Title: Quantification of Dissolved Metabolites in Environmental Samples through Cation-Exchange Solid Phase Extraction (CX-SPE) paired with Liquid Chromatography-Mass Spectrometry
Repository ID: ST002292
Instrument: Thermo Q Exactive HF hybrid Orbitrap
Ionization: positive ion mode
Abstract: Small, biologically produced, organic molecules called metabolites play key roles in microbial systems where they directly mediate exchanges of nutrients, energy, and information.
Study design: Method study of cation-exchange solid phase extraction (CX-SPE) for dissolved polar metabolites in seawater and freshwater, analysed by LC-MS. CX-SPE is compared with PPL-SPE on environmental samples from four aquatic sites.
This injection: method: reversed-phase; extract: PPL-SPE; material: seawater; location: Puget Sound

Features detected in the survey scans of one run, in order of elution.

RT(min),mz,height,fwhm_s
1.38,228.087,6.5e4,3
1.38,120.081,9.9e4,8
1.38,328.151,7.5e4,4
1.39,229.155,3.2e5,3
1.39,105.070,3.0e5,4
1.39,219.045,1.4e5,4
1.39,180.139,1.3e5,3
1.39,189.076,1.3e5,3
1.39,210.149,1.2e5,9
1.39,208.133,1.0e5,4
1.39,370.114,9.4e4,47
1.39,151.062,8.6e4,2
1.39,190.108,6.9e4,5
1.39,446.130,6.7e4,10
1.39,206.103,4.1e5,3
1.39,237.124,3.9e5,3
1.39,143.070,2.8e5,4
1.39,312.166,2.2e5,3
1.39,160.097,1.4e5,3
1.39,307.129,1.2e5,32
1.39,300.192,1.0e5,8
1.39,374.145,1.0e5,68
1.39,348.129,8.5e4,50
1.39,137.046,7.7e4,2
1.39,216.160,7.5e4,2
1.40,211.058,1.5e5,3
1.40,183.113,1.4e5,4
1.40,267.108,9.0e4,2
1.40,301.176,7.1e4,2
1.40,277.119,6.4e4,4
1.40,295.129,3.1e5,4
1.40,186.113,2.2e5,3
1.40,145.086,9.8e4,4
1.41,226.039,3.6e5,3
1.41,144.102,2.3e5,3
1.41,217.029,1.5e5,3
1.41,210.099,1.4e5,3
1.41,242.011,1.3e5,3
1.41,203.023,1.2e5,3
1.41,147.065,1.2e5,2
1.41,260.113,9.5e4,29
1.41,235.040,8.9e4,2
1.41,310.129,6.7e4,17
1.41,129.055,3.7e5,3
1.41,134.036,3.4e5,3
1.41,169.047,2.7e5,3
1.41,122.529,1.7e5,3
1.41,131.534,1.3e5,2
1.41,240.123,1.2e5,26
1.41,225.087,1.1e5,4
1.41,128.529,8.0e4,2
1.42,239.176,4.7e5,3
1.42,153.066,2.5e5,3
1.42,238.039,1.6e5,3
1.42,114.064,9.4e4,6
1.42,226.108,9.2e4,16
1.42,154.550,6.9e4,2
1.42,142.058,6.7e4,2
1.42,213.075,6.6e4,8
1.42,204.123,4.5e5,4
1.42,171.065,3.6e5,4
1.42,140.036,1.8e5,3
1.42,249.124,1.2e5,4
1.42,167.082,8.3e4,4
1.42,247.040,8.0e4,2
1.42,371.098,7.6e4,22
1.42,203.092,7.4e4,2
1.42,195.113,7.3e4,3
1.43,178.073,1.7e5,3
1.43,201.076,1.6e5,5
1.43,376.161,6.7e4,4
1.43,168.102,2.0e5,5
1.43,216.123,8.3e4,4
1.43,232.119,7.6e4,4
1.43,244.118,6.4e4,10
1.44,332.218,1.5e5,3
1.44,188.092,1.4e5,3
1.44,265.119,1.5e5,8
1.44,308.186,1.2e5,4
1.45,168.066,1.0e5,9
1.45,130.967,1.0e5,154
1.45,280.155,8.5e4,23
1.45,335.168,7.4e4,2
1.45,274.129,7.3e4,11
1.45,139.087,7.2e4,2
1.46,384.116,1.2e5,2
1.46,334.186,7.4e4,3
1.46,243.087,7.2e4,22
1.46,272.150,6.8e4,2
1.46,150.128,6.6e4,3
1.46,250.129,2.9e5,3
1.46,278.160,1.6e5,4
1.46,197.092,1.2e5,4
1.46,247.108,8.6e4,3
1.47,360.213,1.0e5,3
1.47,306.155,1.0e5,8
1.47,197.081,8.4e4,17
1.47,126.055,1.4e5,3
1.47,306.192,1.2e5,5
1.47,156.102,1.2e5,18
1.47,229.119,7.1e4,3
1.47,243.171,7.1e4,2
1.48,238.165,3.0e5,3
1.48,210.134,2.4e5,3
1.48,126.092,1.2e5,4
1.48,196.097,1.1e5,27
1.48,355.103,9.5e4,66
1.48,339.108,9.0e4,64
1.48,213.087,9.0e4,3
1.48,217.071,8.7e4,3
1.48,234.097,8.2e4,4
1.48,210.113,8.0e4,3
1.48,285.097,7.9e4,43
1.48,121.102,6.4e4,5
1.48,193.107,2.8e5,3
1.48,229.155,2.5e5,4
1.48,208.133,2.1e5,3
1.48,142.087,1.7e5,4
1.48,190.108,1.5e5,3
1.48,344.135,1.1e5,65
1.48,372.130,1.1e5,65
1.48,222.544,9.6e4,27
1.48,416.156,9.2e4,75
1.48,384.130,8.5e4,34
1.48,341.087,8.3e4,26
1.48,147.044,7.7e4,3
1.48,135.536,7.0e4,2
1.48,198.149,6.9e4,4
1.48,383.145,6.9e4,31
1.48,278.124,6.8e4,4
1.49,173.081,3.7e5,3
1.49,173.129,2.4e5,3
1.49,292.155,1.4e5,6
1.49,131.156,8.4e4,2
1.49,296.113,7.9e4,33
1.49,266.103,7.7e4,7
1.49,444.151,7.4e4,59
1.49,156.066,7.4e4,3
1.49,269.103,6.5e4,10
1.49,446.130,6.4e4,10
1.49,125.060,4.1e5,4
1.49,153.055,3.2e5,3
1.49,189.076,1.1e5,3
1.49,183.065,9.4e4,28
1.49,371.145,6.5e4,9
1.50,181.084,3.3e5,3
1.50,211.058,2.4e5,3
1.50,172.097,1.1e5,23
1.50,110.522,1.1e5,26
1.50,221.092,7.5e4,3
1.50,167.082,7.2e4,5
1.50,383.098,7.1e4,30
1.50,98.097,6.7e4,119
1.50,348.166,6.7e4,18
1.51,184.072,4.6e5,3
1.51,302.208,1.3e5,5
1.51,254.197,1.3e5,3
1.51,402.140,1.2e5,56
1.51,264.123,1.2e5,36
1.51,166.061,1.1e5,3
1.51,226.165,8.9e4,2
1.51,304.139,8.7e4,41
1.51,385.114,8.4e4,44
1.51,329.124,7.7e4,32
1.51,213.925,7.3e4,3
1.51,253.119,3.0e5,4
1.51,209.139,2.3e5,3
1.51,231.121,1.9e5,3
1.51,244.155,8.1e4,11
1.52,297.097,7.3e4,60
1.52,323.124,1.5e5,53
1.52,153.066,1.2e5,3
1.52,332.218,7.8e4,2
1.52,154.050,7.1e4,6
1.52,241.108,6.7e4,6
1.52,200.092,6.6e4,5
1.53,218.102,1.4e5,4
1.53,201.110,9.1e4,2
1.53,313.092,7.9e4,50
1.53,279.134,1.4e5,8
1.53,179.128,1.1e5,2
1.53,148.112,1.0e5,4
1.53,318.155,7.9e4,48
1.53,209.079,6.8e4,5
1.53,311.161,6.5e4,8
1.54,246.134,1.3e5,5
1.54,293.150,1.1e5,5
1.54,195.077,1.0e5,4
1.54,166.123,8.7e4,3
1.54,324.181,7.4e4,9
1.54,320.134,7.4e4,37
1.54,395.146,7.2e4,10
1.54,460.146,6.8e4,4
1.54,418.171,6.5e4,6
1.55,203.092,1.9e5,4
1.55,312.108,9.3e4,52
1.55,223.108,2.5e5,4
1.55,246.170,1.4e5,3
1.55,360.213,1.1e5,3
1.55,192.160,7.5e4,2
1.55,120.081,7.4e4,4
1.56,280.130,1.1e5,3
1.57,216.095,2.2e5,8
1.57,194.175,1.4e5,4
1.57,147.102,1.4e5,3
1.57,149.117,1.9e5,4
1.57,346.150,1.0e5,65
1.57,238.144,7.1e4,2
1.57,232.118,7.1e4,15
1.57,184.540,6.9e4,3
1.57,236.985,6.6e4,39
1.58,220.118,2.2e5,3
1.58,154.123,1.5e5,3
1.58,302.208,1.2e5,4
1.58,224.165,7.4e4,7
1.59,264.145,2.8e5,5
1.59,297.181,1.3e5,3
1.59,197.117,1.1e5,4
1.59,182.154,1.0e5,6
1.59,356.135,9.9e4,65
1.59,128.071,8.1e4,8
1.59,222.097,8.1e4,2
1.59,173.071,7.2e4,6
1.59,227.053,6.5e4,2
1.59,234.097,3.7e5,3
1.59,145.050,1.6e5,3
1.59,428.120,6.4e4,9
1.60,262.129,2.8e5,4
1.60,337.140,1.3e5,14
1.60,245.186,6.4e4,2
1.60,292.176,3.1e5,5
1.60,353.135,2.8e5,4
1.60,248.186,1.2e5,5
1.60,142.086,1.2e5,4
1.60,185.117,8.9e4,34
1.61,397.113,8.3e4,36
1.61,123.056,8.0e4,4
1.61,370.150,7.2e4,85
1.61,110.060,2.0e5,8
1.61,223.097,1.1e5,34
1.61,138.092,8.8e4,12
1.62,195.113,8.8e4,6
1.62,384.166,8.5e4,17
1.62,97.515,7.1e4,8
1.62,112.018,6.9e4,11
1.62,286.129,6.7e4,38
1.63,278.124,7.7e4,3
1.63,216.123,7.6e4,11
1.63,272.150,7.2e4,6
1.63,213.076,6.8e4,11
1.63,290.196,3.5e5,3
1.63,136.073,1.8e5,3
1.63,90.948,9.1e4,130
1.63,168.066,8.9e4,8
1.63,272.186,7.1e4,2
1.63,254.103,6.7e4,10
1.63,156.066,6.5e4,3
1.64,171.065,2.1e5,4
1.64,161.065,1.8e5,3
1.64,276.145,1.6e5,7
1.64,181.086,1.1e5,11
1.64,332.171,8.0e4,38
1.64,395.145,7.1e4,9
1.64,180.102,6.6e4,11
1.64,196.170,1.6e5,4
1.64,248.113,1.1e5,5
1.64,360.166,8.2e4,66
1.64,268.118,7.9e4,6
1.64,156.991,6.8e4,29
1.64,276.181,6.5e4,4
1.65,321.131,1.8e5,3
1.65,388.161,8.5e4,65
1.65,432.151,7.9e4,64
1.65,292.139,7.6e4,11
1.65,120.081,7.3e4,3
1.65,251.139,7.0e4,35
1.65,216.095,2.4e5,18
1.65,281.114,2.0e5,4
1.65,360.223,1.3e5,4
1.65,294.145,8.2e4,3
1.65,141.066,7.7e4,3
1.65,334.150,7.4e4,30
1.65,367.103,7.3e4,64
1.65,428.156,6.9e4,26
1.65,310.129,6.7e4,8
1.65,374.181,6.6e4,55
1.66,237.124,4.2e5,3
1.66,253.165,1.1e5,3
1.66,250.144,1.0e5,6
1.66,369.119,8.9e4,78
1.66,173.117,8.0e4,4
1.66,174.092,6.9e4,2
1.66,398.145,6.7e4,71
1.66,368.135,6.7e4,48
1.66,328.139,9.6e4,81
1.66,191.127,9.1e4,5
1.66,249.124,7.8e4,10
1.66,184.540,7.7e4,116
1.66,222.149,6.9e4,3
1.67,181.086,1.3e5,5
1.67,195.102,7.2e4,21
1.67,204.123,3.9e5,3
1.67,187.097,1.6e5,4
1.67,209.079,1.5e5,4
1.67,153.066,8.5e4,6
1.67,330.155,8.2e4,71
1.67,313.129,6.7e4,10
1.68,232.155,3.1e5,4
1.68,267.134,2.9e5,3
1.68,127.039,1.6e5,4
1.68,199.181,1.5e5,5
1.68,290.160,1.4e5,20
1.68,275.147,1.0e5,4
1.68,358.150,1.0e5,80
1.68,184.133,7.3e4,4
1.68,418.171,6.5e4,31
1.68,213.110,1.1e5,4
1.68,302.197,7.7e4,3
1.68,300.145,6.8e4,25
1.69,111.044,3.3e5,5
1.69,322.223,6.8e4,2
1.70,154.086,9.5e4,11
1.70,327.108,9.2e4,71
1.70,306.191,7.0e4,3
1.71,308.171,1.9e5,3
1.71,311.160,7.4e4,11
1.71,144.175,6.6e4,3
1.72,292.176,2.4e5,7
1.72,280.139,9.4e4,2
1.72,288.144,8.5e4,61
1.72,160.031,8.4e4,15
1.72,126.092,7.3e4,4
1.72,309.097,7.2e4,20
1.72,376.161,6.6e4,56
1.72,203.092,9.1e4,4
1.72,161.081,7.8e4,3
1.73,248.150,1.4e5,3
1.73,414.140,9.7e4,53
1.73,225.073,8.7e4,4
1.73,248.186,8.0e4,5
1.73,220.118,2.7e5,3
1.73,138.128,6.7e4,4
1.74,134.097,7.0e4,4
1.74,281.150,2.4e5,4
1.74,333.116,1.8e5,3
1.74,129.055,1.1e5,4
1.74,291.134,8.3e4,9
1.75,356.192,1.7e5,3
1.75,202.108,8.5e4,5
1.75,184.097,6.7e4,8
1.75,114.074,3.0e5,4
1.75,181.086,1.2e5,9
1.75,299.113,7.3e4,85
1.75,296.113,6.6e4,11
1.76,223.133,1.8e5,3
1.76,245.136,8.9e4,6
1.76,399.129,7.4e4,47
1.76,238.202,3.1e5,5
1.76,137.060,2.5e5,4
1.76,149.096,1.4e5,4
1.76,147.044,1.1e5,3
1.76,141.102,8.7e4,4
1.76,188.092,8.3e4,3
1.76,216.123,6.4e4,11
1.77,195.063,4.5e5,3
1.77,193.144,3.3e5,5
1.77,210.170,8.2e4,5
1.77,99.014,7.5e4,17
1.77,312.131,6.9e4,3
1.77,252.055,6.7e4,2
1.77,373.114,6.4e4,6
1.78,264.145,2.1e5,6
1.78,426.140,6.8e4,8
1.78,257.150,6.7e4,2
1.78,110.522,1.0e5,9
1.78,404.156,8.1e4,42
1.79,275.161,8.7e4,3
1.79,357.119,7.9e4,64
1.80,187.097,1.7e5,8
1.80,313.129,6.5e4,188
1.80,348.202,6.4e4,23
1.80,209.079,3.0e5,4
1.80,159.102,2.0e5,4
1.80,150.128,1.1e5,6
1.80,309.145,1.1e5,52
1.80,277.119,7.6e4,26
1.80,306.192,7.0e4,6
1.81,144.081,4.0e5,4
1.81,222.149,2.4e5,4
1.81,296.136,8.7e4,2
1.81,282.170,6.8e4,12
1.81,324.145,6.7e4,4
1.81,279.087,1.6e5,4
1.81,176.128,1.3e5,3
1.81,312.145,7.3e4,7
1.81,99.014,6.8e4,7
1.82,154.050,2.4e5,3
1.82,257.100,1.1e5,4
1.82,151.073,2.0e5,3
1.82,252.144,8.1e4,3
